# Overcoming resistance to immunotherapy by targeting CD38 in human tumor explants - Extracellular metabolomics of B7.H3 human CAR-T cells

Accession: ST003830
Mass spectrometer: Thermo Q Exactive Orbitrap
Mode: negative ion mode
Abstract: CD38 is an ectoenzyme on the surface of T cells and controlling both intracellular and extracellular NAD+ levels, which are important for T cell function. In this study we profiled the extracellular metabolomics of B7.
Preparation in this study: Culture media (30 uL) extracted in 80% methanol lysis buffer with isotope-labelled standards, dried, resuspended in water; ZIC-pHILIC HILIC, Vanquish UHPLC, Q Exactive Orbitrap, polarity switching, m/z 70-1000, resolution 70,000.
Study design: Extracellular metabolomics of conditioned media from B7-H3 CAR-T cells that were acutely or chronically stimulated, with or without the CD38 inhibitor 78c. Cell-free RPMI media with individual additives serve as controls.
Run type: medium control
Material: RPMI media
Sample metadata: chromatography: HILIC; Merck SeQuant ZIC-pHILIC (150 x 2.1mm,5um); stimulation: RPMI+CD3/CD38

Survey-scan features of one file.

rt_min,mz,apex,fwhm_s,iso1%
8.50,244.948,7.4e5,9,-
8.50,136.891,6.0e5,11,-
8.50,224.762,4.6e5,9,-
8.50,135.071,4.2e5,7,-
8.50,334.991,4.2e5,6,-
8.50,266.930,3.9e5,8,-
8.50,115.040,3.7e5,13,-
8.50,317.108,3.3e5,15,-
8.51,192.988,1.3e6,8,-
8.51,351.054,1.3e6,9,-
8.51,313.022,1.2e6,9,-
8.51,321.044,1.1e6,7,-
8.51,238.007,1.0e6,10,-
8.51,343.033,6.6e5,7,-
8.51,246.964,5.8e5,6,-
8.51,222.998,5.7e5,9,-
8.51,301.077,4.2e5,6,-
8.51,268.017,4.1e5,7,-
8.51,123.008,2.9e5,17,-
8.53,349.038,2.5e6,7,-
8.53,341.018,2.4e6,9,-
8.53,147.030,1.5e6,10,-
8.53,277.037,1.4e6,10,-
8.53,369.013,1.1e6,11,-
8.53,105.008,9.1e5,11,-
8.53,101.004,4.4e5,6,-
8.53,157.012,3.7e5,9,-
8.55,271.066,1.8e6,8,-
8.55,266.998,1.6e6,15,-
8.55,233.047,7.6e5,7,-
8.55,222.980,4.8e5,9,-
8.55,371.028,4.6e5,9,-
8.55,304.048,4.3e5,9,-
8.57,293.068,2.3e6,8,-
8.57,203.036,1.4e6,8,-
8.57,247.026,1.3e6,5,-
8.57,161.026,8.6e5,9,-
8.57,305.032,7.4e5,7,-
8.57,247.062,7.1e5,8,-
8.57,76.763,6.1e5,7,-
8.57,355.051,5.8e5,30,-
8.57,383.026,3.7e5,6,-
8.57,85.010,2.8e5,8,-
8.59,220.983,1.7e6,8,-
8.59,386.089,1.2e6,3,-
8.59,414.084,9.6e5,6,-
8.59,290.056,8.9e5,8,-
8.59,419.066,8.6e5,5,-
8.59,343.051,8.6e5,7,-
8.59,317.031,8.4e5,7,-
8.59,137.036,4.6e5,9,-
8.59,350.041,3.9e5,9,-
8.59,362.041,3.9e5,9,-
8.59,361.058,3.4e5,10,-
8.61,189.040,2.4e6,8,-
8.61,363.037,2.3e6,7,-
8.61,447.061,1.9e6,6,-
8.61,315.092,1.6e6,6,-
8.61,493.100,1.6e6,5,-
8.61,228.993,1.6e6,6,-
8.61,369.121,1.5e6,8,-
8.61,531.135,1.2e6,5,-
8.61,185.009,1.1e6,11,-
8.61,477.068,1.0e6,7,-
8.61,494.101,1.0e6,5,-
8.61,467.101,9.5e5,6,-
8.61,449.074,9.0e5,16,-
8.61,325.058,6.0e5,8,-
8.61,136.877,5.2e5,8,-
8.61,266.001,4.8e5,15,-
8.61,307.082,4.5e5,10,-
8.63,539.122,1.3e6,3,-
8.63,245.043,1.3e6,8,-
8.63,495.096,8.8e5,7,-
8.63,449.028,8.3e5,6,-
8.63,291.071,7.7e5,10,-
8.63,511.127,7.6e5,5,-
8.63,263.040,6.2e5,5,-
8.63,331.067,4.6e5,9,-
8.63,190.072,4.6e5,6,-
8.63,124.040,3.4e5,9,-
8.63,97.029,3.2e5,13,-
8.65,279.071,1.1e6,15,-
8.65,200.019,9.9e5,8,-
8.65,507.055,8.8e5,7,-
8.65,361.006,8.7e5,17,-
8.65,447.030,7.8e5,5,-
8.65,405.078,7.4e5,23,-
8.65,470.081,5.4e5,8,-
8.65,216.050,4.8e5,14,-
8.65,402.085,4.4e5,11,-
8.65,176.071,3.9e5,10,-
8.67,318.010,2.0e6,10,-
8.67,275.053,1.4e6,18,-
8.67,262.056,1.2e6,9,-
8.67,309.045,1.2e6,11,-
8.67,156.030,9.7e5,21,-
8.67,471.077,8.9e5,9,-
8.67,215.119,7.1e5,7,-
8.67,217.082,5.5e5,7,-
8.67,108.902,4.8e5,10,-
8.67,506.058,4.5e5,7,-
8.67,257.030,4.2e5,7,-
8.67,284.124,3.6e5,9,-
8.69,245.077,7.8e5,10,-
8.69,203.103,6.8e5,8,-
8.69,220.053,5.8e5,8,-
8.69,95.014,3.0e5,10,-
8.69,154.014,2.3e5,6,-
8.71,130.889,2.0e6,10,-
8.71,326.064,1.4e6,13,-
8.71,228.064,1.1e6,15,-
8.71,261.071,1.0e6,10,-
8.73,128.892,1.8e6,9,-
8.73,282.033,1.1e6,18,-
8.73,132.886,6.9e5,9,-
8.73,292.103,5.2e5,7,-
8.74,291.035,1.8e6,8,-
8.74,155.011,1.0e6,29,-
8.74,320.062,5.2e5,10,-
8.74,126.030,4.0e5,10,-
8.74,230.061,3.9e5,7,-
8.74,126.019,3.2e5,9,-
8.76,290.087,2.5e6,13,-
8.76,332.066,1.5e6,10,-
8.76,129.055,1.4e6,17,-
8.76,214.945,8.7e5,21,-
8.76,286.911,7.1e5,6,-
8.78,222.991,1.9e6,8,-
8.78,162.842,5.4e5,7,-
8.78,164.839,5.3e5,5,-
8.78,130.957,4.6e5,11,-
8.78,158.993,4.1e5,11,-
8.78,114.027,4.1e5,10,-
8.80,88.040,1.4e6,5,-
8.80,198.982,1.3e6,8,-
8.80,285.025,9.8e5,21,-
8.80,210.931,6.5e5,7,-
8.82,215.015,2.0e6,14,-
8.82,208.934,1.9e6,9,-
8.82,187.024,1.8e6,8,-
8.82,116.035,9.8e5,16,-
8.82,112.988,7.2e5,11,-
8.82,178.975,6.5e5,8,-
8.84,174.045,1.7e6,11,-
8.84,137.035,1.1e6,9,-
8.84,857.352,1.1e6,10,86
8.84,237.061,9.8e5,17,-
8.84,243.050,9.6e5,14,-
8.84,280.049,9.1e5,14,-
8.84,363.037,8.7e5,11,-
8.84,233.043,7.4e5,15,-
8.84,145.032,6.7e5,9,-
8.84,154.998,6.7e5,25,-
8.84,138.019,6.3e5,24,-
8.84,214.013,5.8e5,10,-
8.84,136.051,3.7e5,8,-
8.86,212.020,1.7e6,14,-
8.86,199.019,1.6e6,21,-
8.86,145.023,1.2e6,13,-
8.86,241.029,1.1e6,11,-
8.86,216.944,6.9e5,19,-
8.86,178.051,6.5e5,19,-
8.86,218.103,5.0e5,11,-
8.88,214.049,1.6e6,16,-
8.88,231.051,1.5e6,13,-
8.88,155.059,1.2e6,10,-
8.88,102.019,1.0e6,8,-
8.88,166.009,1.0e6,13,-
8.88,183.006,9.7e5,13,-
8.88,275.040,9.0e5,13,-
8.88,190.039,7.9e5,9,-
8.88,534.217,6.9e5,16,-
8.88,217.117,6.6e5,24,-
8.88,153.030,6.1e5,15,-
8.88,213.017,6.1e5,7,-
8.88,151.026,5.9e5,23,-
8.88,175.024,4.8e5,20,-
8.88,91.740,3.7e5,31,-
8.90,242.051,2.0e6,11,-
8.90,305.051,1.7e6,31,-
8.90,72.943,1.3e6,10,-
8.90,192.066,1.3e6,18,-
8.90,166.038,1.2e6,7,-
8.90,168.024,9.8e5,7,-
8.90,70.946,9.2e5,15,-
8.90,294.069,8.9e5,10,-
8.90,74.025,8.7e5,13,-
8.90,144.066,5.6e5,26,-
8.90,129.032,5.1e5,15,-
8.92,130.062,2.4e6,13,-
8.92,403.081,2.0e6,24,-
8.92,801.834,1.8e6,9,81
8.92,242.079,1.8e6,11,-
8.92,291.071,1.7e6,14,-
8.92,123.061,1.5e6,10,-
8.92,194.049,1.2e6,8,-
8.92,128.030,1.0e6,13,-
8.92,316.026,1.0e6,10,-
8.92,164.836,4.8e5,7,-
8.92,153.019,4.2e5,16,-
8.94,323.062,2.3e6,31,-
8.94,228.993,2.2e6,10,-
8.94,439.148,1.9e6,11,-
8.94,215.011,1.3e6,6,-
8.94,112.015,9.9e5,13,-
8.94,176.056,8.8e5,13,-
8.94,110.072,7.2e5,13,-
8.94,139.051,6.7e5,6,-
8.94,246.057,6.4e5,40,-
8.95,88.004,2.4e6,23,-
8.95,292.071,2.0e6,9,-
8.95,391.087,1.5e6,15,-
8.95,215.055,1.4e6,13,-
8.95,263.096,1.3e6,15,-
8.95,111.008,1.2e6,13,-
8.95,334.125,9.4e5,13,-
8.95,162.077,9.0e5,9,-
8.95,234.061,8.2e5,25,-
8.95,84.951,6.4e5,10,-
8.95,208.985,5.8e5,11,-
8.95,146.045,5.7e5,17,-
8.97,94.925,2.4e6,30,-
8.97,82.954,1.9e6,8,-
8.97,179.019,9.3e5,14,-
8.97,366.072,8.5e5,19,-
8.97,137.024,6.6e5,26,-
8.99,84.009,1.4e6,32,-
8.99,364.056,1.2e6,9,-
8.99,159.030,1.2e6,15,-
8.99,320.007,4.4e5,7,-
8.99,108.902,4.3e5,11,-
9.01,532.155,2.1e6,11,-
9.01,345.103,1.7e6,9,-
9.01,336.062,1.3e6,7,-
9.01,331.088,1.2e6,7,-
9.01,309.063,1.2e6,10,-
9.01,368.088,1.2e6,6,-
9.01,387.059,1.1e6,7,-
9.01,160.061,8.3e5,17,-
9.01,298.113,5.7e5,17,-
9.01,295.086,4.9e5,6,-
9.03,222.998,1.8e6,8,-
9.03,527.122,1.7e6,8,-
9.03,112.051,1.3e6,14,-
9.03,199.804,1.3e6,14,-
9.03,268.103,1.1e6,8,-
9.03,172.061,7.7e5,14,-
9.03,373.044,5.7e5,6,-
9.03,310.124,4.9e5,7,-
9.03,88.274,3.3e5,8,-
9.05,142.051,1.1e6,46,-
9.05,526.126,1.0e6,7,-
9.05,176.071,8.2e5,33,-
9.05,191.036,8.0e5,11,-
9.05,268.017,6.3e5,16,-
9.05,122.061,6.1e5,11,-
9.05,255.071,5.6e5,16,-
9.05,150.056,3.6e5,29,-
9.07,310.114,2.5e6,10,-
9.07,197.807,2.4e6,15,-
9.07,540.141,1.9e6,16,-
9.07,164.071,1.1e6,26,-
9.07,92.047,9.0e5,8,-
9.07,320.061,5.3e5,15,-
9.07,479.083,5.3e5,5,-
9.07,224.995,5.1e5,7,-
9.07,247.059,4.5e5,7,-
9.07,107.035,4.5e5,10,-
9.07,431.066,4.4e5,15,-
9.07,173.045,3.2e5,15,-
9.09,235.045,2.5e6,30,-
9.09,449.077,1.1e6,13,-
9.09,135.045,7.2e5,99,-
9.09,126.027,5.1e5,14,-
9.09,168.066,4.0e5,15,-
9.09,457.063,3.7e5,10,-
9.09,233.066,3.4e5,13,-
9.11,330.051,1.9e6,13,-
9.11,225.061,1.0e6,9,-
9.11,112.040,1.0e6,17,-
9.11,153.016,7.8e5,9,-
9.11,299.098,7.6e5,8,-
9.11,163.049,6.6e5,17,-
9.11,187.022,6.1e5,6,-
9.11,409.025,5.1e5,13,-
9.11,102.019,3.7e5,9,-
9.11,218.040,3.0e5,6,-
9.13,293.009,2.1e6,10,-
9.13,195.810,1.6e6,14,-
9.13,335.061,1.5e6,13,-
9.13,264.072,1.3e6,15,-
9.13,116.071,1.2e6,90,-
9.13,249.024,1.1e6,15,-
9.13,115.040,1.1e6,24,-
9.13,134.894,9.4e5,7,-
9.13,492.103,7.3e5,8,-
9.13,221.012,6.8e5,11,-
9.13,385.115,6.4e5,17,-
9.13,233.043,5.7e5,14,-
9.13,243.050,4.8e5,8,-
9.13,339.897,4.5e5,5,-
9.13,379.087,3.7e5,9,-
9.13,539.144,2.9e5,8,-
9.15,73.029,1.7e6,18,-
9.15,148.991,1.3e6,9,-
9.15,72.993,1.3e6,15,-
9.15,205.052,1.3e6,24,-
9.15,118.980,1.3e6,14,-
9.15,215.046,1.1e6,7,-
9.15,425.062,9.8e5,13,37
9.15,317.024,9.2e5,13,-
9.15,177.040,7.0e5,16,-
9.15,208.934,6.2e5,9,-
9.15,455.084,6.0e5,9,-
9.15,341.108,5.8e5,10,-
9.15,193.035,5.8e5,16,-
9.15,141.004,5.1e5,7,-
9.15,155.035,5.1e5,21,-
9.15,194.045,4.8e5,11,-
9.15,116.972,4.8e5,8,-
9.15,109.029,3.8e5,22,-
9.15,281.087,3.8e5,8,-
9.15,178.072,3.7e5,8,-
9.15,138.019,3.6e5,71,-
9.15,136.040,3.5e5,9,-
9.15,148.043,2.9e5,22,-
9.15,151.051,2.8e5,7,-
9.16,97.029,1.8e6,18,-
9.16,217.038,1.6e6,8,-
9.16,151.984,1.1e6,11,-
9.16,293.051,1.1e6,40,-
9.16,141.017,8.9e5,13,-
9.16,123.008,6.8e5,27,-
9.16,287.057,6.5e5,10,-
9.16,127.040,6.3e5,17,-
9.16,169.050,3.9e5,10,-
9.16,370.112,3.6e5,10,-
9.16,163.061,3.4e5,9,-
9.16,81.034,3.1e5,16,-
9.16,444.085,2.2e5,7,-
9.18,435.077,8.7e5,16,-
9.18,176.038,4.3e5,9,-
9.18,483.091,4.2e5,5,-
9.18,263.040,4.0e5,11,-
9.18,449.109,3.9e5,11,-
9.18,249.061,2.9e5,10,-
9.18,128.071,2.3e5,25,-
9.20,546.171,1.9e6,11,-
9.20,395.099,1.0e6,9,-
9.20,227.103,9.0e5,13,-
9.20,155.993,8.8e5,9,-
9.20,145.050,4.4e5,15,-
9.20,425.110,4.3e5,15,-
9.20,139.040,4.1e5,19,-
9.20,221.066,3.4e5,9,-
9.22,445.082,1.2e6,11,18
9.22,321.079,1.2e6,16,-
9.22,381.084,8.7e5,21,-
9.22,227.064,7.5e5,8,-
9.22,237.124,7.0e5,73,-
9.22,471.078,5.3e5,13,-
9.22,368.072,4.5e5,10,-
9.22,397.079,4.2e5,13,-
9.22,394.079,3.9e5,13,-
9.22,335.094,3.7e5,11,-
9.22,204.056,3.5e5,15,-
9.22,423.093,3.3e5,22,-
9.22,394.103,3.0e5,6,-
9.22,285.025,2.5e5,14,-
9.22,225.040,2.5e5,6,-
9.22,553.160,2.4e5,5,-
9.24,350.077,1.5e6,14,-
9.24,361.007,1.0e6,11,-
9.24,141.019,9.5e5,22,-
9.24,453.105,7.7e5,11,-
9.24,391.068,5.7e5,8,-
9.24,395.083,5.6e5,13,-
9.24,559.133,4.9e5,8,-
9.24,433.079,4.7e5,13,-
9.24,86.025,4.5e5,16,-
9.24,223.045,3.7e5,19,-
9.24,227.052,3.6e5,10,-
9.24,103.040,3.6e5,25,-
9.24,199.061,3.3e5,7,-
9.24,365.135,3.3e5,11,-
9.24,217.071,3.0e5,11,-
9.24,703.208,2.5e5,6,-
9.24,363.056,2.5e5,9,-
9.24,218.994,2.3e5,10,-
9.26,245.030,2.2e6,18,13
9.26,239.064,1.1e6,9,-
9.26,205.017,1.0e6,11,-
9.26,535.155,9.6e5,8,-
9.26,175.061,9.6e5,8,-
9.26,371.071,5.8e5,10,-
9.26,315.100,5.3e5,7,-
9.26,361.058,4.8e5,16,-
9.26,187.072,4.0e5,9,-
9.26,501.125,3.7e5,6,-
